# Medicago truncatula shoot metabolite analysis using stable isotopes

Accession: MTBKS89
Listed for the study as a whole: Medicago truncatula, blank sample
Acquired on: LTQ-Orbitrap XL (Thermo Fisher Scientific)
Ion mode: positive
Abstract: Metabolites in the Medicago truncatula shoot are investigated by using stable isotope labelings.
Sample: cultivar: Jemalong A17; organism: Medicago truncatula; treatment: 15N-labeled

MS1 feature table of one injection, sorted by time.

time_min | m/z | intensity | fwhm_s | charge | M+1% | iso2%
16.99 | 419.119 | 2.0e5 | 8 | - | - | -
16.99 | 424.182 | 1.9e5 | 8 | 1 | 24 | -
16.99 | 339.202 | 1.9e5 | 10 | 1 | 18 | -
16.99 | 335.124 | 1.8e5 | 10 | - | - | -
16.99 | 281.160 | 1.4e5 | 10 | - | - | -
16.99 | 375.117 | 1.3e5 | 10 | - | - | -
16.99 | 303.142 | 1.2e5 | 10 | - | - | -
17.02 | 389.121 | 6.3e5 | 10 | 1 | 18 | -
17.02 | 229.048 | 6.2e5 | 12 | 1 | 10 | -
17.02 | 436.343 | 3.2e5 | 78 | - | - | -
17.02 | 228.051 | 2.7e5 | 10 | 1 | 9 | 22
17.05 | 394.135 | 2.0e5 | 10 | - | - | -
17.05 | 223.133 | 1.5e5 | 19 | 1 | 15 | -
17.05 | 366.213 | 1.4e5 | 8 | - | - | -
17.09 | 308.166 | 1.7e5 | 11 | 1 | 14 | 25
17.09 | 407.192 | 1.2e5 | 12 | - | - | -
17.12 | 338.218 | 6.2e5 | 9 | 1 | 16 | -
17.12 | 307.169 | 3.0e5 | 9 | 1 | 11 | 96
17.12 | 315.142 | 2.4e5 | 9 | - | - | -
17.12 | 347.066 | 2.4e5 | 11 | 1 | 13 | -
17.12 | 310.187 | 2.3e5 | 9 | 1 | 11 | -
17.12 | 414.198 | 2.1e5 | 9 | - | - | -
17.12 | 113.096 | 1.7e5 | 9 | - | - | -
17.12 | 379.161 | 1.3e5 | 9 | - | - | -
17.15 | 327.142 | 7.7e5 | 9 | 1 | 34 | -
17.15 | 617.230 | 7.0e5 | 7 | 1 | 24 | -
17.15 | 127.039 | 6.6e5 | 9 | 1 | 8 | -
17.15 | 655.177 | 5.8e5 | 9 | 1 | 27 | -
17.15 | 636.204 | 5.6e5 | 7 | - | - | -
17.15 | 273.097 | 5.6e5 | 9 | 1 | 14 | -
17.15 | 539.162 | 3.9e5 | 7 | - | - | -
17.15 | 183.042 | 3.7e5 | 11 | 2 | 15 | -
17.15 | 557.172 | 3.4e5 | 7 | - | - | -
17.15 | 347.074 | 3.4e5 | 9 | 1 | 12 | -
17.15 | 963.288 | 2.9e5 | 7 | - | - | -
17.15 | 393.071 | 2.9e5 | 11 | 1 | 11 | -
17.15 | 661.194 | 2.3e5 | 9 | 1 | 27 | -
17.15 | 397.171 | 2.3e5 | 9 | 1 | 21 | -
17.15 | 249.061 | 2.1e5 | 9 | - | - | -
17.15 | 479.104 | 2.0e5 | 7 | - | - | -
17.15 | 599.220 | 2.0e5 | 7 | - | - | -
17.15 | 497.115 | 1.7e5 | 7 | - | - | -
17.15 | 947.324 | 1.7e5 | 7 | - | - | -
17.15 | 419.153 | 1.5e5 | 9 | - | - | -
17.15 | 641.188 | 1.5e5 | 7 | - | - | -
17.15 | 353.083 | 1.4e5 | 13 | - | - | -
17.15 | 283.095 | 1.4e5 | 7 | - | - | -
17.15 | 403.057 | 1.2e5 | 9 | - | - | -
17.15 | 385.148 | 1.2e5 | 11 | - | - | -
17.15 | 670.142 | 1.2e5 | 7 | 1 | 44 | -
17.18 | 268.082 | 3.7e5 | 9 | 1 | 14 | -
17.18 | 295.176 | 2.6e5 | 9 | 1 | 18 | -
17.18 | 493.156 | 2.2e5 | 7 | - | - | -
17.18 | 340.234 | 1.4e5 | 9 | - | - | -
17.18 | 269.079 | 1.2e5 | 9 | - | - | -
17.21 | 247.093 | 5.6e5 | 10 | 1 | 10 | -
17.21 | 248.090 | 1.7e5 | 10 | - | - | -
17.21 | 115.112 | 1.4e5 | 9 | - | - | -
17.21 | 317.158 | 1.3e5 | 9 | - | - | -
17.27 | 361.111 | 4.2e5 | 10 | 1 | 15 | -
17.27 | 511.183 | 2.5e5 | 8 | - | - | -
17.27 | 384.187 | 2.3e5 | 10 | 1 | 34 | -
17.27 | 407.228 | 2.1e5 | 8 | - | - | -
17.27 | 424.255 | 2.1e5 | 8 | 1 | 14 | -
17.27 | 387.202 | 1.9e5 | 13 | 1 | 15 | -
17.27 | 303.108 | 1.7e5 | 10 | - | - | -
17.27 | 422.239 | 1.6e5 | 10 | 1 | 26 | -
17.27 | 429.210 | 1.5e5 | 10 | 1 | 20 | -
17.27 | 510.186 | 1.4e5 | 8 | - | - | -
17.27 | 512.180 | 1.3e5 | 8 | - | - | -
17.27 | 321.118 | 1.3e5 | 10 | - | - | -
17.27 | 227.165 | 1.3e5 | 8 | - | - | -
17.31 | 339.129 | 1.5e5 | 10 | - | - | -
17.31 | 318.155 | 1.2e5 | 8 | - | - | -
17.35 | 429.161 | 1.5e5 | 9 | - | - | -
17.35 | 427.167 | 1.2e5 | 8 | - | - | -
17.38 | 483.157 | 1.2e5 | 7 | - | - | -
17.41 | 204.065 | 2.6e5 | 8 | - | - | -
17.41 | 295.103 | 2.4e5 | 8 | - | - | -
17.41 | 237.134 | 1.4e5 | 8 | - | - | -
17.43 | 209.140 | 7.0e5 | 7 | - | - | -
17.43 | 349.119 | 5.0e5 | 9 | 1 | 21 | 46
17.43 | 391.158 | 4.2e5 | 8 | 1 | 19 | -
17.43 | 345.131 | 3.6e5 | 7 | 1 | 16 | 56
17.43 | 348.122 | 2.6e5 | 9 | - | - | -
17.43 | 697.273 | 2.4e5 | 6 | - | - | -
17.43 | 346.128 | 1.8e5 | 9 | - | - | -
17.43 | 414.234 | 1.2e5 | 8 | - | - | -
17.45 | 555.204 | 7.1e5 | 7 | 1 | 38 | 28
17.45 | 205.093 | 6.6e5 | 10 | - | - | -
17.45 | 543.220 | 5.4e5 | 7 | 1 | 23 | 36
17.45 | 574.262 | 5.1e5 | 5 | - | - | -
17.45 | 554.207 | 3.8e5 | 7 | - | - | -
17.45 | 233.165 | 3.2e5 | 7 | - | - | -
17.45 | 206.089 | 2.0e5 | 8 | - | - | -
17.45 | 553.210 | 2.0e5 | 7 | - | - | -
17.45 | 551.215 | 1.5e5 | 7 | - | - | -
17.45 | 552.212 | 1.2e5 | 5 | - | - | -
17.45 | 507.211 | 1.2e5 | 7 | - | - | -
17.45 | 544.217 | 1.2e5 | 5 | - | - | -
